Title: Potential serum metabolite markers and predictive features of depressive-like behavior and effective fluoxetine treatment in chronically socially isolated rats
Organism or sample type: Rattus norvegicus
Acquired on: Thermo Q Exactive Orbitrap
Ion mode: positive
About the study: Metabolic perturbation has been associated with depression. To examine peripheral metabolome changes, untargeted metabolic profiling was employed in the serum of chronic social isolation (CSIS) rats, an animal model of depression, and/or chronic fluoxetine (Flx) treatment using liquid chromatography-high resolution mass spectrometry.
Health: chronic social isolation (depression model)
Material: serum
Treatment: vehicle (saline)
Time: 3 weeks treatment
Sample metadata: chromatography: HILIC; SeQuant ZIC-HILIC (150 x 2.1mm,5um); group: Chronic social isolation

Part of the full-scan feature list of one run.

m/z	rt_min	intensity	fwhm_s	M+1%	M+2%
361.2726	7.90	2.4e5	20	-	-
197.0005	7.90	2.2e5	80	-	-
89.5065	7.90	6.9e4	93	-	-
182.0090	7.90	6.7e4	13	-	-
183.0097	7.90	6.6e4	56	-	-
158.0962	7.90	5.5e4	50	-	-
178.1223	7.90	5.2e4	49	-	-
153.9931	7.90	5.1e4	69	-	-
169.9769	7.90	4.8e4	20	-	-
61.0412	7.90	4.0e4	26	-	-
343.2945	7.95	1.6e6	13	21	-
526.2917	7.95	1.5e6	13	-	-
84.0576	7.95	1.5e6	13	-	-
219.1361	7.95	1.4e6	13	-	-
84.0806	7.95	1.3e6	17	-	-
218.1526	7.95	8.1e5	13	-	-
102.0660	7.95	8.0e5	86	-	-
530.3234	7.95	6.5e5	13	-	-
528.3074	7.95	6.3e5	13	-	-
508.3387	7.95	5.8e5	13	-	-
240.2312	7.95	4.0e5	17	-	-
510.3540	7.95	3.2e5	20	-	-
339.2881	7.95	2.8e5	23	-	-
126.0547	7.95	2.7e5	26	-	-
566.4350	7.95	2.1e5	13	-	-
83.0395	7.95	1.5e5	17	-	-
584.3544	7.95	1.5e5	20	47	-
196.0965	7.95	1.4e5	23	-	-
83.0799	7.95	1.2e5	23	-	-
211.1439	7.95	1.1e5	20	-	-
318.1899	7.95	9.8e4	13	-	-
256.2992	7.95	8.4e4	53	-	-
159.1124	7.95	8.0e4	20	-	-
60.0800	7.95	8.0e4	10	-	-
124.0999	7.95	7.4e4	57	-	-
338.2762	7.95	7.3e4	33	-	-
124.0867	7.95	6.6e4	56	-	-
170.0961	7.95	6.2e4	20	-	-
205.0169	7.95	5.8e4	112	-	-
137.9872	7.95	5.2e4	46	-	-
111.0915	7.95	4.9e4	33	-	-
133.0627	7.95	4.5e4	40	-	-
83.0577	8.01	1.2e6	56	-	-
313.2726	8.01	8.5e5	23	-	-
506.3231	8.01	7.0e5	13	-	-
267.1696	8.01	4.8e5	13	-	-
496.3384	8.01	4.6e5	10	-	-
101.0708	8.01	3.5e5	40	-	-
638.3280	8.01	2.4e5	17	-	-
171.1488	8.01	2.3e5	70	-	-
288.1796	8.01	2.2e5	17	-	-
100.1117	8.01	2.0e5	20	-	-
621.3014	8.01	2.0e5	17	-	-
186.0581	8.01	1.3e5	13	-	-
129.1384	8.01	1.0e5	17	-	-
157.1333	8.01	9.1e4	17	-	-
162.0757	8.01	5.9e4	56	-	-
199.1803	8.01	4.8e4	106	-	-
128.0816	8.01	4.5e4	46	-	-
136.0755	8.01	4.1e4	63	-	-
468.3074	8.06	1.6e6	10	23	-
144.9818	8.06	1.5e6	27	-	-
120.0806	8.06	1.5e6	33	-	-
601.3331	8.06	1.5e6	13	-	-
583.3224	8.06	1.4e6	10	-	-
146.1171	8.06	1.2e6	10	-	-
452.2761	8.06	6.1e5	13	-	-
123.0550	8.06	5.3e5	17	-	-
171.1124	8.06	3.8e5	13	-	-
79.0289	8.06	3.8e5	414	-	-
138.0546	8.06	3.4e5	17	-	-
162.0546	8.06	3.0e5	13	-	-
83.0520	8.06	2.4e5	27	-	-
276.0164	8.06	2.0e5	13	-	-
85.0758	8.06	1.9e5	13	-	-
228.1954	8.06	1.1e5	70	-	-
139.0864	8.06	9.1e4	17	-	-
102.0912	8.12	8.4e5	13	-	-
168.0958	8.12	5.5e5	10	-	-
174.1262	8.12	3.0e5	13	-	-
224.0114	8.12	2.1e5	43	-	-
155.1176	8.12	1.8e5	10	-	-
818.6025	8.17	4.3e5	10	-	-
120.0805	8.23	1.4e6	14	-	-
166.0859	8.23	1.3e6	30	-	-
69.0447	8.23	1.0e6	10	-	-
792.5879	8.23	1.0e6	14	55	-
850.5925	8.29	9.1e5	14	-	-
184.0725	8.35	4.0e5	20	-	-
184.0648	8.35	1.7e5	17	-	-
104.1006	8.40	7.3e5	10	-	-
720.5515	8.46	1.5e6	10	-	-
706.5362	8.46	1.3e6	13	-	-
744.5878	8.46	9.1e5	13	-	-
121.0644	8.46	6.9e5	10	-	-
522.2815	8.46	6.4e5	13	-	-
718.5729	8.46	6.3e5	13	-	-
524.2969	8.46	5.3e5	10	-	-
526.3127	8.46	2.6e5	16	-	-
866.5861	8.46	2.4e5	23	-	-
842.5877	8.51	1.2e6	19	50	-
838.5559	8.51	7.9e5	19	40	-
858.5826	8.56	1.5e6	13	54	-
60.0445	8.56	1.5e6	72	-	-
205.1204	8.56	1.3e6	13	-	-
856.5670	8.56	1.1e6	13	53	-
840.5711	8.56	8.7e5	16	-	-
143.1176	8.56	7.4e5	16	-	-
145.0490	8.56	6.3e5	10	-	-
790.5562	8.56	6.2e5	19	-	-
796.5457	8.56	3.8e5	13	51	-
126.0547	8.56	3.0e5	13	-	-
181.9877	8.56	1.5e5	23	-	-
127.0121	8.56	1.4e5	30	-	-
884.5931	8.56	1.0e5	13	-	-
854.5504	8.62	5.6e5	16	47	-
828.5361	8.62	5.6e5	13	-	-
874.5772	8.62	5.2e5	23	58	-
207.0564	8.62	4.4e5	43	-	-
91.1066	8.62	4.1e5	20	-	-
67.0417	8.62	3.8e5	92	-	-
846.5470	8.62	3.8e5	20	40	-
226.0801	8.62	2.5e5	59	-	-
872.5594	8.62	2.5e5	20	-	-
870.5442	8.62	1.6e5	13	-	-
130.0971	8.67	1.4e6	13	-	-
132.1112	8.67	9.1e5	20	-	-
70.0650	8.67	1.8e5	16	-	-
116.1066	8.67	9.8e4	40	-	-
372.2368	8.72	1.1e6	10	-	-
61.0397	8.78	1.5e6	16	-	-
200.1276	8.78	4.5e5	17	-	-
125.0150	8.78	4.0e5	30	-	-
229.1541	8.78	3.0e5	20	-	-
209.0538	8.78	1.6e5	63	-	-
220.0880	8.78	1.1e5	33	-	-
79.0414	8.78	1.0e5	17	-	-
83.0398	8.78	9.5e4	30	-	-
783.6349	8.84	1.6e6	10	-	-
82.0650	8.84	1.4e6	13	11	-
80.0493	8.84	9.6e5	17	-	-
827.6975	8.84	8.4e5	13	-	-
173.1280	8.84	8.4e5	26	-	-
160.1328	8.84	5.7e5	13	-	-
87.0932	8.84	5.3e5	20	-	-
829.7114	8.84	4.6e5	17	47	-
273.0524	8.84	3.5e5	20	-	-
83.0567	8.84	3.1e5	20	-	-
115.0744	8.84	2.3e5	16	-	-
759.6342	8.89	1.1e6	13	57	-
757.6190	8.89	8.4e5	13	-	-
224.0831	8.89	7.7e5	63	-	-
829.6746	8.89	5.5e5	13	-	-
224.0110	8.89	2.0e5	17	-	-
180.0215	8.89	1.6e5	33	-	-
171.1486	8.89	1.5e5	30	-	-
139.9876	8.89	1.5e5	30	-	-
717.5878	8.95	9.0e5	13	-	-
61.0285	8.95	1.3e5	69	-	-
130.0854	9.00	1.4e6	13	-	-
91.9494	9.00	2.0e5	36	-	-
90.0911	9.06	5.7e5	13	-	-
140.0104	9.06	3.2e5	13	-	-
217.0966	9.06	3.1e5	17	-	-
124.9991	9.06	2.9e5	26	-	-
131.0908	9.11	1.0e6	13	-	-
542.3236	9.11	7.2e5	13	33	-
502.3301	9.11	2.1e5	17	-	-
166.0261	9.11	1.7e5	26	-	-
496.3097	9.17	1.1e6	20	-	-
508.3394	9.17	1.0e6	17	21	-
104.1033	9.17	3.2e5	13	-	-
504.3434	9.17	2.8e5	23	-	-
81.0459	9.17	1.7e5	23	-	-
124.0832	9.22	1.6e6	17	-	-
478.3278	9.22	1.4e6	17	21	-
158.0676	9.22	6.8e5	10	-	-
124.3339	9.22	4.7e5	17	-	-
151.0579	9.22	4.4e5	13	-	-
103.0864	9.22	4.2e5	13	-	-
71.0711	9.22	2.3e5	30	-	-
496.3989	9.28	8.3e5	17	-	-
155.0684	9.28	6.3e5	10	-	-
538.4220	9.28	5.8e5	10	-	-
102.0548	9.28	5.8e5	17	-	-
144.1015	9.28	5.8e5	23	-	-
492.3067	9.28	4.3e5	10	-	-
109.0631	9.28	4.0e5	10	-	-
108.0679	9.28	3.7e5	95	-	-
83.0522	9.28	2.1e5	95	-	-
83.0685	9.28	1.9e5	46	-	-
83.0576	9.33	8.9e5	46	-	-
480.3079	9.33	6.8e5	13	-	-
584.3330	9.33	3.9e5	20	-	-
141.1129	9.33	3.7e5	17	-	-
83.0568	9.33	3.2e5	49	-	-
146.1172	9.39	1.5e6	13	-	-
204.1226	9.39	1.4e6	13	-	-
815.6972	9.39	9.8e5	29	-	-
538.3498	9.39	5.4e5	10	-	-
540.3652	9.39	3.4e5	13	-	-
130.1588	9.39	2.9e5	20	-	-
382.2704	9.39	2.0e5	36	-	-
88.0755	9.39	1.9e5	39	-	-
130.0649	9.39	1.3e5	32	-	-
92.1100	9.39	7.8e4	36	-	-
61.0398	9.44	1.0e6	19	-	-
512.3334	9.44	8.1e5	19	-	-
120.1017	9.44	7.8e5	19	-	-
480.3438	9.44	7.7e5	10	-	-
168.0650	9.44	5.7e5	19	-	-
123.0852	9.44	2.6e5	39	-	-
218.1381	9.44	1.7e5	19	-	-
558.3164	9.44	1.3e5	19	-	-
802.6838	9.44	1.1e5	26	-	-
70.0649	9.44	9.3e4	32	-	-
266.0738	9.50	9.2e5	13	-	-
113.0472	9.50	7.5e5	13	-	-
74.0599	9.50	3.7e5	19	-	-
221.0914	9.50	2.6e5	26	-	-
88.0503	9.50	2.2e5	13	-	-
180.1004	9.50	2.0e5	29	-	-
194.1171	9.50	1.2e5	36	-	-
98.0598	9.50	8.8e4	36	-	-
106.0523	9.50	6.8e4	36	-	-
83.0482	9.50	6.2e4	36	-	-
103.0387	9.55	1.6e6	13	-	-
102.0911	9.55	1.5e6	13	-	-
380.2549	9.55	5.1e5	36	24	-
144.0650	9.55	3.8e5	19	-	-
443.2602	9.55	2.5e5	13	-	-
146.0807	9.55	1.8e5	29	-	-
142.0859	9.55	1.4e5	26	-	-
83.0802	9.55	8.3e4	32	-	-
85.0605	9.55	6.5e4	29	-	-
80.0493	9.61	1.2e6	13	-	-
110.0198	9.61	7.9e5	19	-	-
213.9823	9.61	7.8e5	16	-	-
576.3278	9.61	7.5e5	13	-	-
172.9560	9.61	7.0e5	13	-	-
249.0078	9.61	5.4e5	13	-	-
131.0895	9.61	3.9e5	29	-	-
758.5668	9.61	3.9e5	23	31	-
85.0282	9.61	3.6e5	16	-	-
328.1379	9.61	3.1e5	16	-	-
810.5976	9.61	2.2e5	29	52	-
782.5650	9.61	2.0e5	29	69	-
817.7030	9.61	1.8e5	23	-	-
133.0605	9.61	1.7e5	26	-	-
786.5971	9.61	1.5e5	26	-	-
808.5798	9.61	1.0e5	16	-	-
310.1276	9.61	9.5e4	32	-	-
264.2680	9.61	8.1e4	29	-	-
276.1433	9.66	1.4e6	13	9	-
180.0862	9.66	1.3e6	13	-	-
76.0755	9.66	1.2e6	16	-	-
378.1592	9.66	9.6e5	13	-	-
64.0158	9.66	7.1e5	23	-	-
592.3230	9.66	7.0e5	13	-	-
105.0421	9.66	4.9e5	45	-	-
359.1023	9.66	3.8e5	16	-	-
114.0911	9.66	3.8e5	19	-	-
357.1053	9.66	3.5e5	13	-	-
145.0492	9.66	3.2e5	19	-	-
203.0521	9.66	2.7e5	23	-	-
159.0913	9.66	2.5e5	19	-	-
127.0386	9.66	2.4e5	23	-	-
60.0556	9.66	2.2e5	29	-	-
245.1489	9.66	2.0e5	29	-	-
83.0690	9.66	1.8e5	26	-	-
79.0415	9.66	1.1e5	42	-	-
157.0969	9.71	1.4e6	16	-	-
104.0704	9.71	8.2e5	13	-	-
516.1157	9.71	5.0e5	13	-	-
140.1067	9.71	4.7e5	10	-	-
71.0725	9.71	8.2e4	16	-	-
158.1279	9.76	7.5e5	13	-	-
98.0956	9.76	6.2e5	13	-	-
158.0958	9.76	4.5e5	13	-	-
112.1118	9.76	2.3e5	13	-	-
297.1434	9.76	9.0e4	26	-	-
61.0398	9.82	9.4e5	49	-	-
413.1365	9.82	5.1e5	16	-	-
245.1601	9.82	4.5e5	13	-	-
79.2281	9.82	2.7e5	16	-	-
79.0061	9.82	2.0e5	19	-	-
122.0267	9.82	1.7e5	36	-	-
102.1275	9.82	1.3e5	39	-	-
82.0416	9.87	6.5e4	39	-	-
64.0158	9.93	6.3e5	13	-	-
876.0680	9.93	1.9e5	16	-	-
870.0754	9.93	1.4e5	13	-	-
177.0430	9.98	1.7e6	23	-	-
144.1093	9.98	1.2e6	16	-	-
84.0806	9.98	1.1e6	58	-	-
552.0580	9.98	1.1e6	19	-	-
553.0571	9.98	9.4e5	19	-	-
554.0553	9.98	9.3e5	19	-	-
83.0575	9.98	6.5e5	16	-	-
444.0547	9.98	6.5e5	19	-	-
551.0601	9.98	6.5e5	19	-	-
181.0370	9.98	5.8e5	23	-	-
555.0539	9.98	5.6e5	19	-	-
88.0634	9.98	5.5e5	23	-	-
872.0740	9.98	4.7e5	19	-	-
131.0893	9.98	4.5e5	16	-	-
550.0610	9.98	4.5e5	19	-	-
393.0489	9.98	4.3e5	23	-	-
499.0539	9.98	4.2e5	19	-	-
71.0370	9.98	3.6e5	16	-	-
874.0711	9.98	3.6e5	19	-	-
501.0509	9.98	3.3e5	23	-	-
164.0699	9.98	3.0e5	19	-	-
605.0572	9.98	2.7e5	19	-	-
819.0684	9.98	2.6e5	16	-	-
79.4502	9.98	2.2e5	16	-	-
821.0672	9.98	1.5e5	16	-	-
823.0634	9.98	1.5e5	16	-	-
609.0525	9.98	1.5e5	16	-	-
130.0673	10.04	1.6e6	13	-	-
174.0844	10.04	1.5e6	13	-	-
179.0400	10.04	1.5e6	23	-	-
707.0736	10.04	1.3e6	23	-	-
336.0521	10.04	1.2e6	23	-	-
118.1003	10.04	9.9e5	16	-	-
721.0525	10.04	9.0e5	13	-	-
285.0460	10.04	8.0e5	23	-	-
342.0431	10.04	7.8e5	23	-	-
127.0753	10.04	7.5e5	13	-	-
446.0518	10.04	7.2e5	23	-	-
121.0641	10.04	7.1e5	13	-	-
287.0429	10.04	6.2e5	19	-	-
118.0693	10.04	6.2e5	13	-	-
91.0540	10.04	5.6e5	13	-	-
283.0488	10.04	5.4e5	23	-	-
391.0521	10.04	5.1e5	23	-	-
448.0492	10.04	4.7e5	19	-	-
191.1044	10.04	4.6e5	13	-	-
118.0570	10.04	4.0e5	13	-	-
556.0529	10.04	3.7e5	19	-	-
607.0554	10.04	2.8e5	19	-	-
497.0559	10.04	2.8e5	23	-	-
118.1065	10.04	2.7e5	26	-	-
232.0428	10.04	2.4e5	19	-	-
395.0463	10.04	2.2e5	19	-	-
90.0604	10.04	2.2e5	16	-	-
255.1329	10.09	1.5e6	13	-	-
180.0861	10.09	1.2e6	9	-	-
236.1617	10.09	1.1e6	13	-	-
275.1955	10.09	5.2e5	13	-	-
145.0491	10.09	3.8e5	19	-	-
85.0282	10.09	3.7e5	23	-	-
120.0554	10.09	1.9e5	42	-	-
70.0644	10.14	1.0e6	16	-	-
118.1208	10.14	7.6e5	22	-	-
118.1029	10.14	6.8e5	13	-	-
79.0289	10.14	4.2e5	78	-	-
91.9500	10.14	3.9e5	13	-	-
295.1278	10.14	2.6e5	13	-	-
203.9871	10.20	9.0e5	16	-	-
154.9897	10.20	3.7e5	10	-	-
108.0680	10.20	3.3e5	65	-	-
197.0002	10.20	1.8e5	20	-	-
79.9895	10.25	1.1e6	10	-	-
86.9085	10.25	9.3e5	20	-	-
125.9373	10.25	4.7e5	20	-	-
83.0577	10.25	4.3e5	13	-	-
67.0417	10.25	4.0e5	78	-	-
68.0495	10.25	3.6e5	10	-	-
128.0702	10.25	2.4e5	46	-	-
124.0390	10.25	2.0e5	16	-	-
344.0965	10.25	1.6e5	10	-	-
80.0494	10.25	1.6e5	20	-	-
815.6963	10.25	1.5e5	23	-	-
312.1098	10.25	1.1e5	10	-	-
98.0599	10.25	1.0e5	13	-	-
127.9349	10.30	1.3e5	16	-	-
759.5682	10.30	7.3e4	16	-	-
105.0738	10.36	1.4e6	16	-	-
496.3385	10.36	9.8e5	26	-	-
456.1850	10.36	7.6e5	20	-	-
182.9848	10.36	5.5e5	20	-	-
191.9820	10.36	4.9e5	13	-	-
203.1498	10.36	4.2e5	13	-	-
148.0965	10.36	2.5e5	16	-	-
525.3734	10.36	1.5e5	20	-	-
96.9216	10.36	1.1e5	13	-	-
545.3408	10.36	8.0e4	10	-	-
193.9802	10.36	7.5e4	13	-	-
92.0367	10.36	3.1e4	33	-	-
178.0859	10.41	1.6e6	13	-	-
104.1068	10.41	1.3e6	40	-	-
123.0852	10.41	5.4e5	40	-	-
144.9818	10.41	5.0e5	49	-	-
245.1489	10.41	3.0e5	16	-	-
88.0391	10.41	2.9e5	20	-	-
534.2944	10.41	2.7e5	30	24	-
176.0107	10.41	2.7e5	10	-	-
86.0598	10.41	1.8e5	26	-	-
179.9820	10.41	1.8e5	17	-	-
